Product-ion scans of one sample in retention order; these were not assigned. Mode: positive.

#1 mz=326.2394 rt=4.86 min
{"ms2": [[100.0746,4.2],[100.1105,2.2],[114.0906,100.0],[115.0937,6.9],[131.1284,6.2],[142.0859,32.5],[143.0883,2.5],[171.1493,35.1],[172.1534,4.8],[185.1648,7.5],[188.1754,3.7],[199.1435,8.1],[213.1678,10.7],[214.1729,2.4],[230.1977,14.5],[312.2287,5.1]]}

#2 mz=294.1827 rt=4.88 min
{"ms2": [[112.0862,27.8],[115.0856,9.2],[130.0643,37.1],[132.0797,11.9],[140.0814,6.4],[144.0806,8.1],[146.0596,24.2],[157.1078,12.5],[159.0917,41.8],[170.0598,11.1],[183.1488,12.0],[185.1030,26.7],[188.0705,85.1],[189.0737,10.7],[205.0970,24.8],[211.1442,8.8],[225.1707,28.7],[253.1656,100.0],[254.1689,14.1],[270.1920,35.2],[271.1831,20.4],[288.2028,15.0]]}

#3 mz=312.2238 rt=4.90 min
{"ms2": [[100.0739,8.9],[107.0477,5.3],[110.0705,100.0],[111.0717,6.2],[112.0866,6.6],[114.0903,36.1],[116.0156,15.5],[117.0689,21.1],[120.0798,4.8],[128.0698,18.0],[129.0693,6.0],[130.0633,8.6],[134.0274,4.8],[136.9731,4.9],[142.0852,8.0],[146.0594,7.3],[156.0762,18.4],[162.0367,13.1],[171.1489,19.0],[190.0320,8.9],[215.1051,6.3],[232.1323,7.3]]}

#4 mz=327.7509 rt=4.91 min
{"ms2": [[100.0748,2.1],[114.0905,74.9],[115.0937,6.3],[118.0668,3.0],[131.1290,7.3],[142.0858,63.1],[143.0885,4.2],[171.1490,100.0],[172.1523,9.9],[185.1648,11.7],[188.1752,5.9],[199.1441,36.5],[200.1468,3.7],[213.1664,13.2],[214.1673,2.7],[227.1758,2.4],[229.1884,3.6],[230.1976,23.2],[231.1981,3.3],[294.2278,2.8],[312.2284,45.4],[313.2310,9.8]]}

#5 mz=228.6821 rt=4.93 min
{"ms2": [[107.0480,23.4],[110.0579,22.8],[114.1017,37.4],[115.0525,46.2],[125.0678,26.0],[128.9483,27.2],[129.0692,37.4],[130.0673,26.0],[136.0762,44.3],[138.0538,38.0],[145.9265,29.7],[146.9931,27.9],[151.0833,27.2],[155.0853,26.0],[181.0970,100.0],[182.0971,89.9],[192.0898,24.7],[202.0760,29.1],[203.0819,40.5],[216.1067,36.7],[220.0883,29.7],[227.1302,26.0]]}

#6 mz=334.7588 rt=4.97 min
{"ms2": [[100.0745,4.8],[114.0904,100.0],[115.0938,6.7],[131.1284,5.1],[142.0857,87.4],[143.0890,6.7],[185.1647,42.6],[186.1680,4.6],[188.1757,2.8],[196.1337,2.4],[213.1604,50.3],[214.1638,6.0],[227.1756,2.1],[230.1973,17.8],[326.2450,43.5],[327.2482,8.2],[334.7628,15.1]]}

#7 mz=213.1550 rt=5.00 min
{"ms2": [[95.0582,26.0],[98.0592,77.9],[110.0592,28.2],[114.0899,75.7],[117.0709,35.9],[119.0855,35.4],[121.0297,34.8],[121.0755,30.9],[124.0244,21.0],[128.0610,39.2],[138.1272,53.0],[139.1313,22.1],[143.0870,30.4],[153.1081,23.2],[154.0738,100.0],[166.0606,22.7],[166.1230,28.2],[167.0613,24.9],[167.1077,32.6],[183.1489,28.2],[191.0845,36.5],[211.1437,41.4]]}

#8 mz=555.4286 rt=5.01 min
{"ms2": [[110.0707,22.5],[114.0904,29.6],[116.0712,20.3],[120.0803,21.7],[128.0696,16.6],[130.0481,16.3],[142.0865,44.8],[150.0571,19.4],[173.0399,21.1],[177.0331,29.0],[201.1005,20.3],[205.0988,16.9],[213.1610,39.4],[220.0860,25.6],[326.2422,32.4],[334.7623,38.9],[335.2635,23.7],[344.1649,19.2],[360.1916,21.4],[379.2452,16.3],[399.0496,43.7],[555.4341,100.0]]}

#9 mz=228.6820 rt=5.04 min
{"ms2": [[104.0511,18.5],[113.9622,54.9],[117.0684,32.8],[120.0795,89.2],[134.9814,19.5],[136.0319,18.5],[136.0964,30.2],[144.9519,22.0],[145.9278,31.3],[148.0528,19.5],[149.0676,23.1],[162.0925,27.7],[171.0542,19.0],[174.9961,23.6],[181.0974,100.0],[182.0635,28.7],[194.1024,32.8],[203.0872,29.2],[213.1376,19.0],[216.1395,28.7],[220.0863,43.1],[227.1521,27.2]]}

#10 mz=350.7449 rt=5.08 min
{"ms2": [[100.0748,4.3],[114.0904,100.0],[115.0934,5.3],[118.0677,76.1],[131.1292,4.2],[142.0860,81.7],[143.0891,9.8],[169.1335,11.4],[174.0581,6.6],[185.1649,32.4],[196.1331,6.5],[213.1618,26.1],[217.1362,46.3],[218.1419,5.0],[230.1972,19.4],[245.1326,28.1],[262.1709,4.5],[326.2454,23.8],[327.2492,5.6],[343.2815,62.5],[344.2828,15.7],[350.7482,15.3]]}

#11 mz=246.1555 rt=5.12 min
{"ms2": [[98.0592,2.3],[115.0539,25.0],[116.0569,2.7],[117.0690,100.0],[118.0725,11.3],[131.0844,6.0],[159.0454,2.1],[159.0809,2.1],[182.1158,3.0],[188.1066,2.9],[230.1542,12.3]]}

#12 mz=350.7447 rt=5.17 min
{"ms2": [[99.0437,2.6],[100.1110,3.7],[114.0906,34.9],[118.0676,100.0],[119.0700,4.8],[120.0632,6.3],[131.1290,2.8],[142.0859,35.4],[143.0885,2.9],[173.0423,23.7],[174.0425,2.4],[185.1655,7.9],[213.1617,12.2],[217.1368,34.2],[218.1406,3.2],[230.1975,9.6],[245.1317,11.1],[326.2477,8.7],[327.2493,3.4],[343.2815,57.4],[344.2827,10.1],[350.7493,21.9]]}

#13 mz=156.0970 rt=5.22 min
{"ms2": [[95.0589,9.3],[96.0424,11.7],[103.0536,21.9],[109.0986,7.8],[113.0702,7.5],[113.9648,9.0],[115.0527,28.2],[117.0658,11.1],[118.0674,11.4],[126.0433,15.3],[127.0500,18.6],[128.0609,100.0],[129.0663,25.5],[130.0646,11.7],[131.1152,8.1],[132.0767,11.4],[134.9321,8.1],[135.9253,8.7],[151.0289,7.8],[152.0591,9.9],[153.0682,19.8],[154.0853,10.8]]}

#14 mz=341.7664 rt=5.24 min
{"ms2": [[100.0746,3.5],[100.1109,100.0],[101.1142,6.6],[114.0905,66.7],[115.0940,4.3],[128.1063,21.2],[131.1284,4.9],[142.0858,59.8],[143.0890,4.2],[156.1015,14.9],[185.1647,27.1],[186.1681,3.0],[199.1803,10.2],[213.1607,26.4],[214.1640,3.2],[227.1758,16.6],[230.1973,11.2],[244.2129,3.7],[326.2464,14.0],[327.2493,2.4],[340.2598,26.1],[341.7703,19.7]]}

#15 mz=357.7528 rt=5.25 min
{"ms2": [[99.0429,12.3],[100.0508,11.7],[100.1110,100.0],[111.0435,13.0],[114.0905,45.4],[118.0676,23.4],[122.0647,14.3],[128.1062,25.0],[133.0852,37.3],[142.0857,46.5],[144.0771,15.7],[156.1012,17.8],[177.1126,10.0],[185.1640,24.8],[199.1805,11.5],[213.1599,15.1],[220.0876,14.1],[227.1757,13.0],[262.1687,11.8],[326.2431,10.7],[340.2598,18.6],[357.7577,16.9]]}

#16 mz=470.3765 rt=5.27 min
{"ms2": [[100.1095,15.7],[114.0896,17.1],[129.0671,17.3],[134.0242,30.0],[142.0883,22.4],[152.0552,16.6],[183.1494,61.1],[184.1534,16.1],[211.1468,29.3],[215.1088,16.1],[234.9995,16.8],[263.1384,41.0],[264.1419,24.9],[281.0056,32.0],[282.0068,15.7],[341.7639,22.6],[342.2740,18.0],[360.1918,100.0],[361.1930,36.4],[379.2477,21.9],[433.1931,20.5],[470.3801,23.0]]}

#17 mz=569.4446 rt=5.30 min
{"ms2": [[104.0519,100.0],[107.0472,14.3],[128.0681,29.6],[128.1046,13.9],[129.1003,21.3],[133.0855,13.2],[134.0266,14.7],[148.0766,28.2],[160.0431,32.6],[169.1335,17.1],[170.0810,42.4],[188.0912,24.1],[197.1255,27.1],[211.1436,18.6],[220.0869,13.4],[266.0824,25.2],[279.1166,15.8],[283.1103,23.4],[284.1184,14.3],[379.7455,19.0],[457.2656,21.1],[457.2968,13.2]]}

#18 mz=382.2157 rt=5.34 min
{"ms2": [[99.0434,29.4],[100.0506,21.5],[102.0670,7.0],[111.0431,30.1],[122.0647,38.9],[125.0587,8.2],[129.0536,17.4],[131.0694,14.5],[133.0851,100.0],[144.0779,28.3],[155.0698,25.2],[166.0907,17.0],[173.0797,8.8],[175.0965,7.8],[177.1121,22.6],[188.1042,7.1],[219.1220,10.3],[261.1331,6.9],[303.0981,8.9],[341.7704,13.1],[379.2448,19.0],[379.7484,11.3]]}

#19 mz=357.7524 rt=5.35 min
{"ms2": [[100.1110,62.5],[102.0657,8.6],[114.0909,35.6],[118.0675,100.0],[119.0709,7.2],[128.1064,13.3],[133.0850,19.1],[142.0860,29.2],[156.1016,11.8],[177.1124,6.3],[185.1653,6.5],[217.1362,27.6],[220.0884,19.1],[227.1774,10.2],[230.1969,10.3],[231.1516,10.9],[245.1314,12.7],[326.2515,6.7],[340.2603,6.9],[343.2818,49.0],[344.2841,8.0],[357.7574,27.4]]}

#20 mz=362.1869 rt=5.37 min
{"ms2": [[100.1110,9.7],[102.0664,64.5],[111.0723,8.8],[114.0912,6.8],[118.0678,8.0],[119.0704,4.1],[124.0799,33.4],[131.0698,4.9],[133.0854,100.0],[134.0259,4.4],[134.0891,4.0],[142.0856,9.3],[146.0937,12.4],[155.0981,20.6],[156.1018,3.1],[177.1118,26.8],[205.0994,3.4],[220.0884,6.4],[221.1388,3.9],[343.2820,5.0],[344.2853,3.0],[362.1919,8.4]]}

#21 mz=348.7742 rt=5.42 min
{"ms2": [[100.1109,100.0],[101.1141,7.1],[114.0907,32.0],[128.1064,37.0],[129.1095,2.4],[131.1291,3.2],[142.0858,27.6],[143.0893,2.4],[156.1015,25.6],[157.1055,2.4],[185.1649,9.3],[199.1805,18.4],[213.1629,6.7],[227.1756,19.6],[228.1785,2.7],[230.1975,10.4],[241.1909,3.6],[340.2610,19.8],[341.2634,4.0],[343.2814,25.7],[344.2840,4.8],[348.7786,19.4]]}

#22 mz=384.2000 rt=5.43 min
{"ms2": [[100.1112,5.0],[119.0846,3.4],[133.0856,9.3],[142.0860,4.7],[144.0758,3.6],[147.0811,6.0],[166.0903,3.4],[177.1119,3.4],[185.1650,6.3],[213.1598,9.7],[303.0985,5.3],[326.2450,13.5],[340.2592,3.6],[343.2811,3.8],[348.7786,50.6],[349.2809,16.2],[357.2979,7.2],[373.2132,5.2],[377.1642,4.7],[381.1954,5.7],[381.6973,3.9],[384.2047,100.0]]}

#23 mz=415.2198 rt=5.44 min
{"ms2": [[99.0429,37.8],[111.0430,27.7],[129.0549,12.7],[133.0855,100.0],[144.0766,29.3],[149.0238,25.2],[166.0904,24.4],[177.1122,28.9],[188.0704,11.5],[208.1008,16.1],[230.1144,21.9],[252.1267,14.3],[261.1335,11.6],[263.1487,11.4],[274.1386,12.6],[305.1583,12.5],[321.2088,33.8],[321.7110,14.5],[347.1680,22.2],[349.1841,17.9],[391.1953,22.1],[393.2070,23.3]]}

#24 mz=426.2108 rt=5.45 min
{"ms2": [[96.0431,2.1],[97.0271,1.9],[99.0430,1.5],[111.0428,1.2],[123.1151,1.5],[126.0542,8.2],[133.0853,2.8],[136.0612,17.7],[144.0647,8.6],[152.0560,2.0],[236.1649,1.7],[252.1267,1.9],[284.1864,1.5],[329.2199,1.2],[348.0704,14.2],[372.1438,2.5],[415.2252,2.4],[422.2588,6.3],[422.7593,2.3],[423.2073,3.6],[423.7069,2.1],[426.2147,100.0]]}

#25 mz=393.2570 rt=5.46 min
{"ms2": [[102.0668,15.5],[121.0495,7.7],[122.0626,8.4],[124.0795,7.3],[133.0853,100.0],[144.0766,73.1],[151.0748,11.9],[155.0983,9.7],[159.0909,9.9],[166.0898,46.0],[177.1120,47.0],[188.0708,8.6],[188.1030,21.7],[210.1152,8.9],[216.1016,8.5],[221.1386,19.5],[232.1277,5.9],[299.2130,20.7],[299.7154,6.6],[362.7306,7.1],[391.1935,10.3],[393.2607,98.6]]}

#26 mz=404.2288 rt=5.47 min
{"ms2": [[99.0433,11.1],[100.0512,4.7],[102.0664,9.0],[111.0433,11.0],[122.0643,17.9],[129.0536,5.8],[131.0703,8.3],[133.0857,100.0],[134.0268,8.8],[134.0890,8.5],[144.0772,55.9],[147.0794,6.6],[155.0704,6.0],[166.0906,26.1],[175.0969,9.8],[177.1122,37.0],[188.1033,18.8],[210.1157,12.6],[221.1376,7.6],[263.1492,6.8],[400.1967,6.8],[401.1991,7.4]]}

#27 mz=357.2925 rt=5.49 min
{"ms2": [[100.1110,42.6],[105.0330,7.4],[114.0898,30.8],[116.0146,7.0],[118.0674,37.4],[128.0699,13.6],[128.1051,7.5],[129.0742,7.2],[129.1010,7.0],[130.0650,9.2],[134.0289,9.1],[137.0415,11.4],[142.0874,11.5],[191.0868,9.8],[192.0936,19.8],[203.0853,10.3],[205.1014,21.7],[215.0821,6.8],[220.0881,100.0],[221.0914,8.9],[235.1130,9.7],[357.2957,9.2]]}

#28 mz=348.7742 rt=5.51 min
{"ms2": [[100.1110,100.0],[101.1144,6.5],[114.0906,28.3],[128.1063,19.8],[131.1284,2.9],[142.0858,26.5],[143.0891,2.1],[156.1016,13.9],[185.1649,13.3],[199.1803,8.7],[213.1599,12.6],[227.1768,12.3],[230.1971,2.2],[244.2132,7.9],[326.2453,4.3],[340.2603,17.3],[341.2634,2.9],[343.2816,10.4],[348.7787,15.6]]}

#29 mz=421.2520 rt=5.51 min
{"ms2": [[99.0435,5.5],[100.0505,3.0],[111.0436,3.7],[122.0642,6.7],[133.0854,16.8],[144.0778,4.5],[149.0235,7.1],[155.0692,2.8],[159.0924,3.1],[166.0903,3.6],[175.0969,2.5],[177.1122,4.9],[188.0706,4.3],[188.1029,1.9],[205.0968,3.0],[219.1219,2.3],[241.1344,3.2],[263.1511,2.6],[328.2162,15.3],[328.7182,6.2],[419.2245,11.3],[421.2561,100.0]]}

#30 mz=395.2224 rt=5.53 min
{"ms2": [[102.0664,5.2],[112.0866,5.1],[124.0795,4.9],[133.0856,25.5],[144.0766,17.5],[149.0226,4.7],[159.0921,10.6],[166.0894,15.5],[177.1111,17.2],[188.0705,15.1],[188.1034,9.9],[205.0965,10.3],[221.1396,5.4],[232.1289,5.4],[253.1665,5.1],[299.2136,23.1],[299.7150,14.0],[300.2034,28.4],[300.7055,8.3],[392.2530,100.0],[392.7549,71.0],[393.2448,89.1]]}

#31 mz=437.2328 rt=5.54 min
{"ms2": [[99.0428,19.4],[111.0431,28.2],[133.0856,100.0],[144.0765,20.7],[155.0698,12.7],[157.0647,100.0],[158.0687,11.5],[166.0901,18.8],[177.1125,30.0],[188.1029,12.0],[219.1231,14.7],[226.0860,15.8],[230.1127,14.8],[252.1277,23.9],[305.1563,13.1],[349.1824,16.1],[361.1219,12.5],[391.1927,16.2],[393.2097,12.3],[404.2529,18.8],[435.2187,19.7],[437.2372,27.8]]}

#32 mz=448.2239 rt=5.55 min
{"ms2": [[104.0516,1.7],[111.0436,0.8],[133.0851,3.0],[144.0763,0.7],[150.0566,0.7],[201.0548,0.8],[230.1129,0.7],[252.1270,1.2],[274.1401,0.9],[296.1552,0.7],[297.0755,7.2],[297.1245,1.0],[298.0794,1.8],[379.2445,0.8],[437.2368,2.8],[437.7379,0.9],[438.1929,0.9],[444.7714,0.8],[445.2191,4.4],[445.7193,1.9],[446.2396,0.7],[448.2278,100.0]]}

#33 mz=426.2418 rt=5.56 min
{"ms2": [[99.0423,9.3],[102.0669,7.6],[111.0428,16.4],[122.0641,24.9],[124.0796,8.0],[131.0692,12.4],[133.0854,100.0],[134.0878,7.3],[141.0886,8.0],[144.0763,51.8],[155.0697,7.3],[166.0900,36.7],[177.1117,37.8],[188.1038,27.1],[197.1096,10.3],[210.1164,15.5],[215.1071,13.2],[219.1226,7.2],[221.1378,11.4],[232.1302,10.9],[336.2140,9.3],[417.2380,14.6]]}

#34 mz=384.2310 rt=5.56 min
{"ms2": [[100.1108,8.9],[114.0905,16.3],[119.0842,6.1],[128.1057,7.0],[133.0864,8.5],[134.0264,100.0],[136.9733,10.3],[142.0860,19.1],[147.0800,19.8],[165.9990,10.4],[171.1486,10.7],[173.0415,14.5],[185.1660,5.6],[199.1434,8.0],[201.0541,8.5],[303.0984,7.0],[312.2288,8.2],[326.2432,6.6],[343.2823,5.7],[348.7765,6.8],[357.2965,5.8],[378.7303,5.9]]}

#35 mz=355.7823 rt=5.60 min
{"ms2": [[100.1110,100.0],[101.1143,6.4],[114.0907,7.5],[128.1064,43.4],[129.1096,2.9],[131.1287,2.5],[142.0861,4.2],[156.1014,30.2],[157.1054,3.0],[199.1799,15.2],[213.1709,4.3],[213.1955,3.0],[220.0875,2.6],[227.1754,11.3],[230.1973,8.4],[241.1915,7.4],[340.2683,4.7],[343.2813,2.9],[354.2752,16.2],[355.7858,13.8]]}

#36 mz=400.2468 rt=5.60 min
{"ms2": [[109.0754,3.1],[112.0859,1.3],[126.1011,1.3],[129.1011,1.4],[133.0845,1.2],[147.0802,3.3],[157.0651,2.2],[159.0916,4.6],[188.0710,6.5],[196.1080,2.3],[205.0975,2.9],[213.1336,2.7],[251.1697,3.3],[253.1653,1.9],[298.2236,1.6],[307.2111,28.1],[307.7121,8.5],[308.2132,1.8],[318.1818,1.4],[343.2464,1.4],[379.2421,1.3],[400.2508,100.0]]}

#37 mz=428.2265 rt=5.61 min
{"ms2": [[102.0659,3.0],[133.0856,9.0],[144.0768,6.2],[157.0615,2.7],[159.0897,2.8],[166.0908,3.5],[177.1117,4.7],[188.0706,3.0],[188.1022,3.2],[205.0977,3.1],[215.1065,3.7],[232.1326,6.3],[250.1430,6.3],[286.2052,3.1],[336.2135,14.5],[336.7156,5.0],[379.2456,12.3],[379.7462,5.2],[424.2081,9.4],[425.2158,7.1],[426.2151,5.1],[428.2303,100.0]]}

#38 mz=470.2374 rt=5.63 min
{"ms2": [[99.0427,1.1],[133.0853,3.1],[134.0263,1.6],[177.1115,1.2],[234.0945,2.4],[262.0898,3.8],[263.0517,1.8],[274.1404,1.0],[315.0266,1.2],[333.0392,2.4],[337.1189,1.4],[350.0654,1.0],[355.7857,1.1],[438.2663,1.0],[449.1920,1.7],[459.2498,2.7],[459.7529,1.1],[467.2312,3.0],[467.7388,2.4],[468.2435,1.0],[468.2557,1.1],[470.2414,100.0]]}

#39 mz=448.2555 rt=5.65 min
{"ms2": [[99.0433,14.1],[104.0522,8.4],[111.0433,12.1],[120.0795,7.8],[122.0634,14.0],[133.0852,100.0],[134.0882,8.9],[144.0768,64.1],[155.0702,8.1],[166.0897,54.3],[177.1125,38.7],[188.1030,34.8],[210.1159,14.6],[217.1336,13.9],[221.1384,14.9],[232.1286,16.8],[245.1282,11.8],[254.1427,12.3],[302.1501,37.9],[303.1525,11.6],[439.2536,24.9],[439.7529,9.6]]}

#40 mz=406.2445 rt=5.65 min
{"ms2": [[102.0675,28.9],[104.0518,24.4],[120.0772,24.2],[124.0794,23.7],[133.0847,100.0],[134.9788,22.4],[137.0447,95.8],[139.0498,23.5],[155.0856,23.0],[155.0991,34.0],[157.0647,91.7],[158.0708,21.9],[177.1112,30.2],[185.1650,21.5],[188.0899,23.3],[213.1591,26.4],[247.0332,32.7],[271.1307,22.4],[292.2065,63.8],[314.1997,38.3],[385.2450,98.9],[385.7462,34.0]]}

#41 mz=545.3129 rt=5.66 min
{"ms2": [[95.0471,6.2],[113.0586,6.0],[128.0709,6.8],[133.0856,23.8],[142.0861,5.8],[177.1102,12.7],[188.0903,9.1],[199.1477,6.5],[213.1590,31.3],[243.1230,8.2],[287.1490,6.3],[326.2433,100.0],[327.2011,6.2],[327.2481,24.9],[328.2498,9.4],[407.2400,7.7],[415.2537,7.4],[421.2566,22.3],[421.7570,14.5],[422.2570,6.5],[542.3867,9.3],[545.3055,10.5]]}

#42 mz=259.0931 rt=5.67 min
{"ms2": [[97.0749,20.4],[104.0521,15.5],[105.0333,35.6],[105.0695,20.4],[115.0530,30.7],[120.0798,15.2],[128.0612,16.2],[129.0707,16.8],[129.1041,15.2],[130.0639,56.3],[130.9973,15.9],[132.0801,25.2],[134.9557,55.0],[135.0453,19.4],[146.0597,20.4],[173.0591,20.7],[191.0852,100.0],[192.0941,70.2],[202.0783,18.1],[203.0825,20.1],[219.0815,17.5],[220.0877,48.2]]}

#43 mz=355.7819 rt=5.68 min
{"ms2": [[100.1109,100.0],[101.1143,6.8],[114.0907,15.4],[128.1064,36.0],[129.1091,2.3],[131.1284,2.5],[142.0856,11.8],[156.1017,26.9],[185.1646,8.3],[199.1805,10.8],[213.1600,5.9],[213.1954,3.1],[227.1770,13.1],[241.1910,3.8],[244.2134,7.6],[340.2602,11.3],[341.2636,2.4],[354.2772,12.0],[355.7863,15.9]]}

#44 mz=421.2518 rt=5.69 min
{"ms2": [[126.1021,1.0],[149.0223,2.0],[152.0561,2.0],[159.0920,2.6],[188.0704,4.0],[205.0974,2.3],[215.1069,2.1],[232.1329,2.8],[233.1185,1.1],[250.1439,7.1],[253.1659,1.0],[272.1755,2.4],[274.0705,1.0],[298.6924,1.1],[328.2164,16.7],[328.7176,5.9],[329.2181,1.5],[390.1541,1.3],[391.7321,1.8],[407.1813,4.2],[413.7379,1.0],[421.2560,100.0]]}

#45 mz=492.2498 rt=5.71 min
{"ms2": [[111.0435,1.3],[133.0850,4.5],[144.0770,0.9],[166.0890,0.8],[177.1106,0.8],[186.0856,1.4],[230.1143,0.8],[252.1268,0.8],[274.1393,1.4],[296.1532,0.9],[318.1671,1.2],[340.1782,1.0],[355.7864,5.8],[356.2877,2.3],[357.2968,1.1],[371.3128,0.9],[481.2637,4.1],[481.7706,0.8],[482.2655,0.8],[489.2453,2.2],[489.7524,1.7],[492.2540,100.0]]}

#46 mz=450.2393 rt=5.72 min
{"ms2": [[102.0663,32.7],[111.0715,6.7],[117.0897,3.4],[124.0801,25.2],[131.0697,5.1],[133.0853,100.0],[134.0887,4.6],[146.0927,10.9],[155.0984,26.0],[168.1071,3.3],[175.0970,2.8],[177.1119,38.5],[178.1152,2.8],[199.1255,8.6],[217.1324,4.2],[221.1382,11.4],[243.1514,3.8],[245.1283,4.5],[265.1651,3.1],[302.1492,12.4],[303.1501,2.9],[450.2440,28.1]]}

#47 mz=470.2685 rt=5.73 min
{"ms2": [[99.0436,7.6],[111.0436,10.0],[133.0856,100.0],[144.0769,44.2],[155.0694,6.6],[157.0655,16.4],[166.0902,52.9],[177.1125,31.7],[178.1147,6.1],[188.1032,35.1],[210.1164,17.7],[219.1224,5.9],[221.1388,7.6],[232.1286,10.0],[241.1361,8.7],[254.1438,9.3],[261.1334,5.9],[265.1634,6.7],[276.1553,7.5],[461.2673,25.0],[461.7672,12.0],[462.2684,6.2]]}

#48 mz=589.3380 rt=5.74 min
{"ms2": [[111.0433,4.8],[113.0582,4.9],[131.0698,6.2],[133.0853,100.0],[134.0889,4.9],[151.0963,5.4],[155.0702,9.6],[175.0969,7.6],[177.1117,33.7],[195.1231,6.0],[199.0964,6.2],[219.1230,4.9],[221.1399,7.6],[239.1496,9.2],[243.1232,6.1],[283.1747,9.6],[287.1483,7.0],[327.2013,7.9],[331.1744,5.0],[371.2292,8.0],[415.2537,6.2],[589.3413,17.6]]}

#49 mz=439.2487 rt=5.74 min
{"ms2": [[125.0713,35.6],[133.0860,91.3],[155.0711,35.2],[166.0698,30.6],[166.0902,37.5],[177.1127,35.6],[232.1311,46.1],[233.1161,45.2],[250.1423,56.6],[350.2208,31.1],[351.1559,100.0],[352.1544,32.0],[389.1336,31.5],[391.2468,84.9],[391.7482,58.9],[398.2537,37.9],[415.2488,73.5],[415.7497,52.1],[420.2535,33.3],[425.1904,61.6],[436.2620,42.0],[437.2583,31.5]]}

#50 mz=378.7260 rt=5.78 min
{"ms2": [[95.0597,1.9],[100.0742,1.6],[112.0854,1.7],[115.0862,1.7],[130.0645,1.6],[159.0914,5.4],[170.0927,2.6],[188.0708,9.0],[195.1503,1.8],[205.0976,3.3],[220.1427,5.9],[229.1476,19.5],[233.1635,2.7],[255.1845,1.2],[256.1658,2.4],[282.1934,1.5],[285.6902,34.1],[286.1918,10.6],[286.6934,1.4],[300.2037,3.8],[349.2047,1.3],[378.7298,100.0]]}

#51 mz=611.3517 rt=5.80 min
{"ms2": [[95.0483,5.9],[111.0425,5.8],[113.0582,6.0],[131.0692,5.7],[133.0853,100.0],[134.0885,5.1],[151.0960,4.6],[155.0698,9.2],[177.1125,41.9],[195.1223,11.1],[199.0958,7.3],[221.1389,6.1],[239.1481,13.4],[243.1222,8.5],[283.1750,10.0],[287.1485,7.8],[327.2008,6.9],[331.1748,5.8],[371.2263,7.0],[415.2538,4.5],[419.2261,5.4],[611.3546,20.7]]}

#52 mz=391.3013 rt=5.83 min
{"ms2": [[114.0905,70.1],[121.0499,13.9],[128.1069,11.5],[134.0250,23.7],[135.0273,13.6],[142.0855,100.0],[143.0892,11.5],[149.0224,37.2],[159.0916,12.9],[173.0438,15.9],[185.1642,47.5],[213.1610,33.8],[230.1959,18.8],[285.6884,12.4],[299.2147,12.1],[326.2439,57.0],[327.2430,11.3],[343.2821,22.1],[357.3011,13.9],[378.7343,13.6],[379.2298,16.2],[391.3035,13.0]]}

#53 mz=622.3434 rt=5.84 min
{"ms2": [[133.0854,100.0],[134.0872,11.3],[157.0647,19.7],[175.0974,9.9],[177.1113,33.7],[217.1061,8.9],[221.1371,9.9],[287.1504,16.3],[305.1572,13.2],[331.1758,7.2],[335.1434,58.2],[336.1459,9.0],[349.1818,14.4],[350.1880,7.8],[393.2094,28.2],[425.1927,10.5],[437.2368,19.0],[481.2633,16.4],[525.2850,11.4],[618.3312,21.9],[618.8327,8.0],[622.3454,35.4]]}

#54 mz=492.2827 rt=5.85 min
{"ms2": [[102.0665,46.8],[111.0425,6.0],[124.0802,21.0],[128.0694,6.0],[128.1068,13.0],[131.0492,5.6],[132.0811,6.5],[133.0853,100.0],[134.0251,5.6],[134.0957,10.5],[144.0760,16.5],[146.0938,10.3],[155.0990,16.6],[156.1010,9.7],[166.0917,8.3],[175.0969,6.6],[177.1117,28.3],[188.1025,9.2],[210.1167,5.7],[211.1433,7.6],[250.0904,23.6],[267.1162,15.9]]}

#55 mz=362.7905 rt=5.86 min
{"ms2": [[100.1110,100.0],[101.1144,6.4],[114.0912,3.5],[128.1065,43.4],[129.1100,3.3],[131.1279,2.5],[142.0854,2.6],[156.1014,29.5],[157.1054,3.1],[199.1806,14.6],[213.1966,4.4],[227.1770,9.7],[241.1907,8.4],[244.2133,7.1],[354.2767,16.3],[355.2808,2.8],[357.2976,4.9],[362.7953,15.2]]}

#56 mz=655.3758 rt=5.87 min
{"ms2": [[95.0485,4.3],[99.0430,4.4],[111.0430,7.4],[113.0589,6.9],[131.0697,6.6],[133.0854,100.0],[134.0886,7.3],[155.0698,7.7],[157.0851,4.0],[175.0959,6.2],[177.1122,35.8],[195.1233,6.6],[199.0969,5.1],[221.1384,8.9],[239.1489,7.6],[243.1226,6.8],[283.1758,7.3],[287.1490,6.7],[327.2021,4.9],[331.1755,5.7],[375.2015,4.6],[652.3451,6.5]]}

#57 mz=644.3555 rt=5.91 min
{"ms2": [[133.0859,100.0],[137.0573,13.0],[177.1115,39.9],[217.1076,11.8],[312.1588,23.3],[326.2449,15.6],[393.2067,15.3],[398.2529,14.3],[407.1815,20.5],[408.1883,14.8],[430.2552,17.7],[430.7575,12.0],[431.2551,14.8],[435.2968,13.6],[435.7971,15.1],[437.2362,15.1],[439.3235,11.8],[444.2492,13.7],[481.2630,16.9],[525.2893,23.3],[640.8459,17.4],[644.3599,32.1]]}

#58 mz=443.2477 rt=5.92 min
{"ms2": [[150.0920,5.4],[159.0925,7.5],[188.0705,8.0],[205.0958,7.0],[249.1721,4.3],[305.2145,30.5],[305.7153,10.4],[329.2156,9.1],[329.7176,3.3],[348.7131,3.9],[368.7286,7.6],[377.2420,3.9],[389.7394,5.1],[398.2534,100.0],[398.7553,51.3],[399.2564,12.4],[421.2564,10.9],[421.7572,4.1],[422.2555,87.3],[422.7562,44.7],[423.2568,13.8],[441.2953,4.2]]}

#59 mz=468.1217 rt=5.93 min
{"ms2": [[95.0482,20.0],[99.0427,13.0],[102.0661,17.3],[111.0433,34.4],[113.0584,23.3],[129.0700,9.0],[131.0686,11.9],[133.0852,100.0],[134.0265,14.9],[137.0627,10.9],[157.0646,93.0],[158.0675,15.8],[175.0964,9.9],[177.1124,30.7],[189.0447,12.3],[217.1028,11.2],[220.0896,8.9],[233.0706,9.0],[260.0731,18.2],[305.1545,14.1],[398.7608,10.3],[437.2340,11.3]]}

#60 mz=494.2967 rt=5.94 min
{"ms2": [[102.0660,19.0],[117.0890,6.5],[124.0798,10.5],[131.0702,5.8],[133.0854,100.0],[134.0257,7.6],[134.0883,13.5],[144.0782,7.1],[155.0697,7.8],[155.0985,31.9],[173.0421,14.9],[177.1121,39.3],[199.1254,16.8],[211.1449,12.0],[221.1390,9.4],[263.0329,7.0],[265.1643,7.2],[327.2043,6.0],[403.2324,7.4],[473.9129,6.8],[491.9044,7.4],[492.2564,10.5]]}

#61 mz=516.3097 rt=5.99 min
{"ms2": [[102.0664,21.9],[104.0516,4.1],[124.0800,20.0],[126.0541,4.2],[131.0690,6.5],[133.0853,100.0],[134.0883,5.3],[146.0933,6.1],[155.0987,27.4],[166.0888,7.4],[170.0803,11.1],[175.0981,4.1],[177.1115,41.0],[178.1177,4.0],[188.0915,7.0],[199.1241,14.4],[221.1393,11.2],[243.1509,6.6],[265.1656,6.9],[514.1695,4.6],[514.2681,6.0],[514.3040,4.3]]}

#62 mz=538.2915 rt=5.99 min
{"ms2": [[102.0663,26.9],[111.0712,3.9],[117.0904,3.2],[124.0797,23.6],[131.0701,4.1],[133.0852,100.0],[134.0883,4.6],[144.0767,2.2],[146.0928,10.9],[155.0986,27.9],[168.1070,7.2],[175.0960,4.8],[177.1122,48.4],[178.1148,2.7],[199.1248,16.6],[221.1383,18.4],[243.1510,11.2],[265.1644,7.7],[309.1903,2.2],[493.9120,2.3],[538.2966,35.5]]}

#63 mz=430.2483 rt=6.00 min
{"ms2": [[157.0648,12.5],[159.0917,6.1],[181.1367,3.2],[188.0703,8.9],[205.0987,4.5],[250.1428,2.8],[251.1469,3.6],[279.1677,3.6],[304.2060,20.5],[304.7073,8.3],[341.7048,10.5],[342.2053,3.9],[367.7209,14.0],[368.2211,7.4],[388.7321,4.3],[397.2461,100.0],[397.7473,56.3],[398.2484,10.6],[426.1931,8.7],[427.2558,2.9],[428.2672,3.7],[430.2521,12.6]]}

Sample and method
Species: Photorhabdus or Xenorhabdus
Mass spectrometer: impact
Preparation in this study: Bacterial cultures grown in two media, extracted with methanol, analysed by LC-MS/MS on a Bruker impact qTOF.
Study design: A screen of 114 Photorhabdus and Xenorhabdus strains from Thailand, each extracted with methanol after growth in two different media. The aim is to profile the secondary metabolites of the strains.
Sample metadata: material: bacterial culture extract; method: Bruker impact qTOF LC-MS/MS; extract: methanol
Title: PhotoXeno Thai screen
